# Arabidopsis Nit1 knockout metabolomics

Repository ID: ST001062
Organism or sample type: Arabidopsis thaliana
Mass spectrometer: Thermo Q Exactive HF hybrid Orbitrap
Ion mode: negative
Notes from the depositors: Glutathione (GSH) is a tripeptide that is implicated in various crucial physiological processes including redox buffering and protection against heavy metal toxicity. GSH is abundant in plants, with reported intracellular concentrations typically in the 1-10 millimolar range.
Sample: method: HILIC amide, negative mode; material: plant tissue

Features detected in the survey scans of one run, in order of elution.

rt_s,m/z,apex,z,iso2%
253,469.0815,1.1e6,1,-
253,134.8640,9.6e5,-,-
253,106.9797,7.5e5,-,-
253,140.9853,7.0e5,-,-
253,136.8621,5.3e5,-,-
253,214.0354,4.3e5,-,-
253,281.0701,4.2e5,-,-
253,309.1018,3.8e5,-,-
253,101.0596,3.7e5,-,-
253,325.0780,3.5e5,-,-
253,211.0280,3.1e5,-,-
253,353.0883,2.9e5,-,-
253,100.9324,1.2e6,-,-
253,309.0466,6.3e5,-,-
253,155.0090,5.9e5,-,-
253,297.0982,5.3e5,-,-
253,172.9991,4.8e5,-,-
253,124.9705,4.4e5,-,-
253,227.0599,4.3e5,-,-
253,397.0779,3.6e5,-,-
253,299.0082,3.5e5,-,-
254,83.0127,2.0e6,-,-
254,100.0028,2.6e6,-,-
254,223.0458,1.8e6,-,-
254,100.0109,1.3e6,-,-
254,140.9853,5.7e5,-,-
254,130.9976,3.5e5,-,-
254,253.9426,3.0e5,-,-
255,172.9994,7.4e5,-,-
255,67.0176,4.5e5,-,-
255,101.0232,1.8e6,1,9
255,116.9274,5.4e5,-,-
255,144.0010,3.3e6,-,-
255,115.0025,1.4e6,-,-
255,159.0290,9.9e5,-,-
255,377.0538,4.1e5,-,-
255,98.9893,3.4e5,-,-
255,128.9915,2.8e5,-,-
256,183.9993,4.2e6,1,-
256,228.0512,3.9e6,-,-
256,117.0182,2.8e6,-,-
256,208.9855,1.9e6,-,-
256,287.0047,9.7e5,1,-
256,140.0092,9.4e5,-,-
256,210.9826,8.3e5,-,-
256,106.9797,7.3e5,-,-
256,63.5035,6.3e5,-,-
256,238.0285,5.3e5,-,-
256,173.0812,4.2e5,-,-
256,351.0573,3.5e5,-,-
256,221.0186,2.8e5,-,-
256,94.9796,4.3e5,-,-
256,143.0280,4.3e5,-,-
256,88.9868,3.6e5,-,-
256,61.9956,2.8e5,-,-
257,837.4844,3.6e5,-,-
257,146.0166,3.5e5,-,-
257,80.9154,2.0e6,-,-
257,78.9174,1.5e6,-,-
257,409.0991,3.6e5,-,-
257,174.0155,3.2e5,-,-
258,83.0126,3.8e6,1,-
258,101.0232,2.3e6,-,-
258,391.0330,2.1e6,1,-
258,73.0282,1.3e6,-,-
258,248.0235,1.2e6,-,-
258,259.1189,1.2e6,-,-
258,87.0075,1.1e6,-,-
258,127.0026,7.4e5,-,-
258,817.5157,7.0e5,1,-
258,335.0624,6.2e5,-,-
258,390.0367,6.0e5,-,-
258,86.7562,5.3e5,-,-
258,458.1530,4.3e5,-,-
258,230.9975,4.1e5,-,-
258,254.0310,3.8e5,-,-
258,418.1351,3.7e5,-,-
258,68.9969,3.5e5,-,-
258,86.7578,2.9e5,-,-
258,383.0471,4.6e6,1,6
258,147.0289,2.5e6,1,-
258,124.9870,1.5e6,-,-
258,385.1508,1.3e6,-,-
258,178.8146,1.1e6,-,-
258,275.0413,1.1e6,-,-
258,315.0033,1.0e6,-,-
258,120.9954,7.1e5,-,-
258,180.8122,5.6e5,-,-
258,229.0547,5.2e5,-,-
258,313.0238,4.5e5,-,-
258,182.9695,3.7e5,-,-
258,290.9451,3.5e5,-,-
258,206.0455,3.4e5,-,-
258,63.5046,2.9e5,-,-
258,256.0463,2.9e5,-,-
258,245.0070,2.8e5,-,-
259,91.0025,1.8e6,-,-
259,815.5004,1.3e6,1,-
259,379.0978,6.3e5,-,-
259,467.1113,5.1e5,-,-
259,400.9450,4.8e5,-,-
259,135.0441,4.5e5,-,-
259,67.7361,4.5e5,-,-
259,465.1135,4.4e5,-,-
259,68.2356,4.3e5,-,-
260,172.9686,6.1e5,-,-
260,288.9567,5.1e5,-,-
260,423.0488,2.4e6,1,-
260,377.1012,2.3e6,1,-
260,421.0508,2.2e6,1,-
260,547.1469,1.2e6,1,-
260,290.9547,6.4e5,-,-
260,465.0767,3.5e5,-,-
260,294.6886,3.5e5,-,-
260,393.9782,3.2e5,-,-
260,317.1146,2.9e5,-,-
260,206.7888,2.8e5,-,-
261,224.7627,8.1e5,-,-
261,220.7666,5.0e5,-,-
261,222.7646,1.2e6,-,-
261,467.0752,2.8e5,-,-
261,404.1201,1.1e6,-,-
261,389.1354,8.7e5,-,-
261,119.0490,5.3e5,-,-
261,399.0570,3.4e5,-,-
262,176.8166,6.4e5,-,-
263,417.1408,3.9e6,1,-
263,144.0010,1.4e6,-,-
263,345.1194,1.3e6,1,-
263,295.1034,4.9e5,-,-
263,227.0064,3.4e5,-,-
263,297.1015,3.2e5,-,-
263,161.0083,3.1e5,-,-
263,321.0273,3.0e5,-,-
264,89.0232,2.3e6,-,-
264,100.0028,2.0e6,1,-
264,133.0496,6.3e5,-,-
264,319.1302,4.3e5,-,-
264,309.1196,3.4e5,-,-
264,165.0185,3.1e5,-,-
265,117.0182,1.3e6,-,-
266,132.8668,1.2e6,-,-
267,209.0663,1.1e6,1,-
268,100.9324,7.2e5,-,-
268,163.0604,6.4e5,1,-
268,104.0058,5.9e5,-,-
269,72.9918,1.3e6,-,-
269,132.8668,1.3e6,-,-
269,309.0831,1.1e6,1,-
269,521.2035,1.1e6,-,-
269,567.2094,3.9e5,1,-
269,353.8586,3.4e5,-,-
269,584.1996,3.0e5,1,-
269,349.1507,2.9e5,-,-
270,160.0607,1.4e6,-,-
270,142.0500,1.0e6,1,-
270,199.8045,3.5e5,-,-
270,146.9377,3.1e5,-,-
271,91.0025,1.9e6,-,-
271,197.8075,7.2e5,-,-
271,195.8104,6.8e5,-,-
271,351.8617,3.4e5,-,-
271,522.2068,3.1e5,-,-
272,112.9868,2.4e6,-,-
273,444.1372,1.8e6,1,9
273,299.0775,3.3e5,1,-
273,581.1887,3.0e5,-,-
274,71.0126,1.2e6,-,-
275,132.8668,1.7e6,-,-
275,323.0985,1.3e6,1,-
275,385.1508,9.5e5,-,-
275,160.8411,6.6e5,-,-
275,162.8382,6.3e5,-,-
275,565.1935,6.0e5,1,-
275,211.0279,5.5e5,-,-
275,146.9650,5.5e5,-,-
275,137.0234,3.7e5,-,-
275,162.9390,3.2e5,-,-
276,128.9585,3.8e5,-,-
276,187.8604,8.1e5,-,-
276,214.8797,5.8e5,-,-
276,189.8575,4.9e5,-,-
277,112.9867,3.0e6,-,-
277,190.9279,3.5e5,-,-
277,167.0553,2.6e6,1,-
278,311.1351,3.7e6,1,-
278,100.0028,2.0e6,-,-
278,325.1142,1.9e6,1,-
278,134.8640,1.2e6,-,-
278,322.0935,8.7e5,-,-
278,100.9324,7.2e5,-,-
278,130.0498,5.5e5,-,-
278,338.0886,3.9e5,-,-
278,239.0772,1.9e6,1,-
278,132.8669,1.3e6,-,-
278,136.8621,5.0e5,-,-
279,321.0638,3.7e5,-,-
280,124.9869,1.2e6,-,-
280,172.9993,7.6e5,-,-
280,315.0031,5.0e5,-,-
280,142.9906,3.7e5,-,-
280,130.9975,3.3e5,-,-
280,163.0062,3.2e5,-,-
280,284.0412,2.7e5,-,-
280,391.0329,1.1e6,1,-
280,100.9324,8.5e5,-,-
280,173.0479,6.1e5,-,-
280,67.0176,3.3e5,-,-
280,240.9965,2.8e5,-,-
281,83.0126,3.5e6,1,-
281,130.0216,2.1e6,1,-
281,385.1507,1.9e6,1,-
281,101.0232,1.9e6,1,-
281,115.0025,1.5e6,-,-
281,220.0178,1.1e6,1,-
281,384.0505,6.7e5,1,-
281,127.0026,5.7e5,-,-
281,253.9435,3.8e5,-,-
281,194.0452,3.3e5,-,-
281,86.7578,2.9e5,-,-
281,185.0085,2.8e5,-,-
281,287.0047,9.4e5,1,-
281,275.0412,8.5e5,-,-
281,68.9969,3.6e5,-,-
281,91.0024,1.9e6,-,-
281,73.0282,1.2e6,-,-
281,86.7561,5.0e5,-,-
281,182.9694,4.6e5,-,-
282,383.0471,4.5e6,-,-
282,147.0289,2.1e6,1,-
282,101.0232,2.1e6,-,-
282,229.0000,1.6e6,-,-
282,87.0075,1.1e6,-,-
282,322.0781,6.4e5,-,-
282,245.0068,5.4e5,-,-
282,227.0600,5.2e5,-,-
282,373.0222,5.2e5,-,-
282,400.9450,4.8e5,-,-
282,230.9975,4.5e5,-,-
282,88.9868,4.1e5,-,-
282,357.1195,3.8e5,-,-
282,259.1188,3.7e5,-,-
282,166.9953,3.6e5,-,-
282,418.1360,3.5e5,-,-
282,390.0367,3.4e5,-,-
282,359.0988,3.1e5,-,-
282,237.0402,1.9e6,1,-
282,130.0499,1.1e6,-,-
282,330.0833,8.7e5,-,-
282,281.0879,8.1e5,-,-
282,63.5035,8.1e5,-,-
282,521.2033,6.9e5,-,-
282,63.5045,4.7e5,-,-
282,99.0106,4.1e5,-,-
282,272.0262,4.1e5,-,-
282,122.0236,3.8e5,-,-
282,133.0132,3.7e5,-,-
282,256.9706,3.0e5,-,-
282,323.0258,2.8e5,-,-
283,414.1046,7.5e5,-,-
283,231.9315,3.1e5,-,-
284,115.0693,1.7e6,-,-
285,163.0240,5.4e5,-,-
285,347.0984,4.1e5,-,-
285,305.0879,3.8e5,-,-
285,369.1192,3.7e5,-,-
285,71.0125,4.5e6,1,-
285,100.0028,2.2e6,1,-
285,222.0769,2.0e6,1,-
285,306.0581,4.0e5,-,-
285,356.0295,3.7e5,-,-
285,85.0283,3.7e6,-,-
285,208.9855,3.6e6,1,35
285,144.0010,2.3e6,-,-
285,83.0126,1.7e6,-,-
285,304.0677,1.5e6,1,-
285,291.0725,9.1e5,1,-
285,117.0182,8.4e5,-,-
285,430.1214,6.3e5,1,-
285,175.0604,5.7e5,-,-
285,277.0203,5.4e5,-,-
285,164.0015,5.3e5,-,-
285,458.1528,4.4e5,-,-
285,173.0014,4.4e5,-,-
285,325.0780,4.3e5,-,-
285,173.0517,4.3e5,-,-
285,158.0450,3.9e5,-,-
285,228.0835,3.8e5,-,-
285,114.0185,3.8e5,-,-
285,393.1772,3.1e5,-,-
285,143.0038,2.8e5,-,-
286,243.0623,1.8e6,1,-
286,339.0936,1.6e6,1,-
286,289.0680,7.6e5,1,-
286,345.1194,7.6e5,1,-
286,197.0563,6.8e5,1,-
286,371.0656,6.7e5,1,-
286,174.0160,3.6e5,-,-
286,565.1937,3.5e5,1,-
286,194.9962,2.9e5,-,-
286,276.0363,2.9e5,-,-
286,83.0126,1.5e6,-,-
286,312.0953,9.2e5,1,-
286,165.0761,2.9e5,-,-
287,91.0025,2.1e6,-,-
287,149.0446,3.4e5,-,-
288,83.0126,1.0e6,-,-
289,101.0232,1.4e6,-,-
289,179.0377,1.4e6,1,-
289,625.2153,1.2e6,1,13
289,133.0496,9.8e5,-,-
289,321.0829,7.9e5,-,-
289,379.1250,4.0e5,-,-
289,327.1299,3.7e5,-,-
289,119.0271,3.3e5,-,-
290,179.0554,5.4e5,-,-
290,147.0653,3.4e6,1,-
290,121.0284,8.0e5,-,-
290,433.2083,5.6e5,-,-
290,331.1037,5.2e5,1,-
291,444.1372,1.6e6,1,11
292,385.1508,2.2e6,1,4
292,83.0126,9.9e5,-,-
292,87.0075,5.4e5,-,-
292,154.9977,3.9e5,-,-
292,254.0671,3.3e5,-,-
292,105.0182,2.8e5,-,-
292,311.1351,2.3e6,1,1
292,89.0232,1.0e6,-,-
292,263.0411,6.8e5,1,-
292,449.2034,3.4e5,1,-
292,184.0739,3.2e5,-,-
293,335.1352,3.5e5,1,-
293,170.9929,3.4e5,-,-
294,71.0126,2.2e6,-,-
294,195.1062,1.1e6,-,-
294,115.0025,1.1e6,1,-
294,211.0932,3.4e5,-,-
294,161.0811,4.1e5,-,-
295,112.9868,3.8e6,-,-
295,85.0283,1.7e6,-,-
295,210.9826,3.6e5,-,-
296,352.1042,4.3e5,-,-
296,239.0772,4.6e6,1,2
296,469.0815,4.3e5,1,-
297,117.0182,3.1e6,1,-
297,295.0309,1.2e6,-,-
297,100.0028,1.1e6,-,-
297,429.0677,7.9e5,1,-
297,89.0232,3.6e6,1,-
297,103.0025,3.4e6,1,-
297,161.0083,1.4e6,1,-
297,381.0315,4.3e5,-,-
297,256.0196,3.3e5,-,-
297,379.0157,2.8e5,-,-
298,189.0035,3.9e6,1,1
298,324.9454,8.5e5,1,14
298,83.0127,6.2e5,-,-
298,351.9806,3.1e5,-,-
298,577.1572,2.9e6,1,8
298,341.9961,1.2e6,1,6
298,165.0760,5.6e5,-,-
298,372.0067,3.9e5,1,-
298,323.9857,3.3e5,-,-
298,88.4987,3.1e5,-,-
298,117.9779,3.0e5,-,-
298,640.1533,3.0e5,1,-
299,430.1213,8.0e5,1,-
299,162.9675,4.2e5,-,-
299,383.1099,3.3e5,1,13
299,416.1060,1.6e6,1,-
300,291.0725,1.2e6,1,-
300,144.0010,1.0e6,-,-
300,173.0447,7.0e5,1,10
300,321.0829,4.3e5,-,-
300,325.0780,3.2e5,-,-
300,91.0025,2.1e6,-,-
300,625.2152,1.1e6,-,-
300,371.0656,4.5e5,1,-
300,337.1043,3.9e5,-,-
300,309.1195,3.2e5,-,-
301,103.0025,2.7e6,-,-
301,224.0232,7.5e5,1,4
301,119.0271,4.7e5,-,-
301,187.8604,3.7e5,-,-
301,189.8575,3.0e5,-,-
302,87.0075,6.3e5,-,-
302,175.0605,4.4e5,-,-
303,75.0075,3.4e5,-,-
303,355.1038,3.4e5,1,-
304,551.1779,1.9e6,1,6
304,100.0028,1.2e6,1,-
304,132.8668,8.6e5,-,-
304,292.0313,8.3e5,1,-
304,101.0232,7.2e5,-,-
304,184.0609,3.5e5,-,-
304,614.1737,3.2e5,1,-
304,411.2029,3.1e5,1,-
304,457.2084,3.0e5,-,-
304,103.0025,3.1e6,-,-
